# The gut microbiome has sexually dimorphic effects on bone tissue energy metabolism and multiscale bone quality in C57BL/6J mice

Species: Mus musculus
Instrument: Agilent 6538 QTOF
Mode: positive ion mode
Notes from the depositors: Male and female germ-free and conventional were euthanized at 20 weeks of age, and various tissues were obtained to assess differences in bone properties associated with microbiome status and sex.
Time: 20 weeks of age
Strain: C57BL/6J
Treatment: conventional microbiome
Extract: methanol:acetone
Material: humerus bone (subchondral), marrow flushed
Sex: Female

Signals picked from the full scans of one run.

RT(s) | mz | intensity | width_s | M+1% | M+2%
485 | 197.891 | 2.5e3 | 20 | - | -
485 | 102.937 | 1.8e3 | 37 | - | -
486 | 132.099 | 3.2e3 | 106 | - | -
488 | 174.874 | 2.8e3 | 69 | - | -
488 | 203.145 | 1.7e3 | 14 | - | -
489 | 162.916 | 4.1e3 | 104 | - | -
492 | 532.170 | 6.1e3 | 12 | 30 | -
492 | 126.965 | 5.9e3 | 29 | - | -
492 | 141.953 | 5.4e3 | 33 | - | -
492 | 295.188 | 1.8e3 | 15 | - | -
492 | 318.871 | 1.6e3 | 22 | - | -
492 | 185.095 | 1.4e3 | 11 | - | -
493 | 230.884 | 8.0e3 | 146 | - | -
493 | 124.986 | 2.4e3 | 8 | - | -
493 | 116.970 | 2.0e3 | 53 | - | -
495 | 116.947 | 1.9e3 | 19 | - | -
496 | 114.914 | 5.3e3 | 97 | - | -
496 | 123.135 | 3.3e3 | 19 | - | -
496 | 120.097 | 2.4e3 | 10 | - | -
496 | 221.874 | 2.2e3 | 27 | - | -
496 | 513.610 | 1.9e3 | 5 | - | -
496 | 197.891 | 1.7e3 | 35 | - | -
497 | 115.960 | 6.5e3 | 31 | - | -
497 | 198.121 | 1.6e3 | 31 | - | -
499 | 120.968 | 5.6e3 | 148 | - | -
499 | 231.905 | 4.2e3 | 136 | - | -
499 | 256.902 | 2.3e3 | 75 | - | -
499 | 125.964 | 1.9e3 | 16 | - | -
500 | 305.154 | 2.3e3 | 119 | - | -
500 | 149.935 | 2.2e3 | 50 | - | -
500 | 122.141 | 1.5e3 | 33 | - | -
500 | 160.947 | 1.4e3 | 11 | - | -
501 | 111.965 | 1.9e3 | 29 | - | -
501 | 131.959 | 1.8e3 | 10 | - | -
503 | 107.947 | 5.9e3 | 223 | - | -
503 | 144.927 | 2.2e3 | 11 | - | -
503 | 104.954 | 1.2e3 | 10 | - | -
504 | 120.101 | 2.1e3 | 11 | - | -
504 | 124.191 | 1.4e3 | 25 | - | -
505 | 139.117 | 3.1e3 | 11 | - | -
505 | 220.875 | 2.3e3 | 48 | - | -
505 | 186.100 | 1.6e3 | 10 | - | -
507 | 141.957 | 5.0e3 | 35 | - | -
507 | 527.951 | 3.7e3 | 7 | 66 | -
507 | 123.139 | 3.1e3 | 14 | - | -
507 | 139.104 | 2.9e3 | 94 | - | -
507 | 136.069 | 2.4e3 | 20 | - | -
507 | 124.183 | 1.5e3 | 22 | - | -
508 | 112.954 | 7.3e3 | 206 | - | -
508 | 220.860 | 2.4e3 | 20 | - | -
508 | 178.889 | 1.8e3 | 10 | - | -
508 | 815.698 | 1.5e3 | 10 | - | -
508 | 112.976 | 1.5e3 | 15 | - | -
508 | 813.673 | 1.3e3 | 12 | - | -
510 | 123.962 | 5.3e3 | 151 | - | -
510 | 246.857 | 2.1e3 | 19 | - | -
511 | 295.147 | 1.9e3 | 31 | - | -
512 | 130.998 | 1.8e3 | 7 | - | -
512 | 117.957 | 1.7e3 | 16 | - | -
514 | 118.082 | 1.8e3 | 14 | - | -
514 | 248.893 | 1.8e3 | 59 | - | -
515 | 226.152 | 2.0e3 | 22 | - | -
516 | 193.928 | 2.6e3 | 61 | - | -
516 | 542.627 | 2.5e3 | 7 | 117 | -
516 | 116.951 | 1.7e3 | 16 | - | -
518 | 198.125 | 2.1e3 | 8 | - | -
518 | 124.218 | 1.3e3 | 12 | - | -
519 | 128.960 | 2.7e3 | 29 | - | -
519 | 220.880 | 2.1e3 | 8 | - | -
519 | 102.053 | 1.8e3 | 38 | - | -
520 | 387.201 | 1.8e3 | 18 | - | -
520 | 124.338 | 1.1e3 | 11 | - | -
522 | 201.883 | 2.5e3 | 136 | - | -
522 | 110.974 | 1.6e3 | 93 | - | -
523 | 115.956 | 4.4e3 | 87 | - | -
523 | 111.940 | 4.3e3 | 16 | - | -
523 | 178.884 | 1.7e3 | 26 | - | -
523 | 131.959 | 1.6e3 | 15 | - | -
523 | 124.256 | 1.3e3 | 30 | - | -
525 | 126.961 | 5.6e3 | 15 | - | -
525 | 117.957 | 1.9e3 | 7 | - | -
525 | 226.158 | 1.8e3 | 15 | - | -
525 | 124.284 | 1.2e3 | 14 | - | -
526 | 110.941 | 4.1e3 | 174 | - | -
526 | 557.299 | 2.6e3 | 7 | - | -
526 | 220.860 | 2.3e3 | 35 | - | -
526 | 126.089 | 2.1e3 | 14 | - | -
526 | 295.188 | 1.7e3 | 192 | - | -
526 | 124.303 | 1.3e3 | 12 | - | -
527 | 142.974 | 4.2e3 | 281 | - | -
527 | 128.948 | 2.0e3 | 22 | - | -
530 | 126.965 | 5.1e3 | 12 | - | -
531 | 226.948 | 1.8e3 | 25 | - | -
531 | 126.997 | 1.4e3 | 16 | - | -
531 | 213.886 | 1.4e3 | 16 | - | -
531 | 1221.977 | 1.3e3 | 16 | - | -
531 | 158.959 | 1.2e3 | 11 | - | -
533 | 120.964 | 5.4e3 | 14 | - | -
533 | 212.100 | 3.7e3 | 10 | - | -
533 | 215.119 | 1.6e3 | 20 | - | -
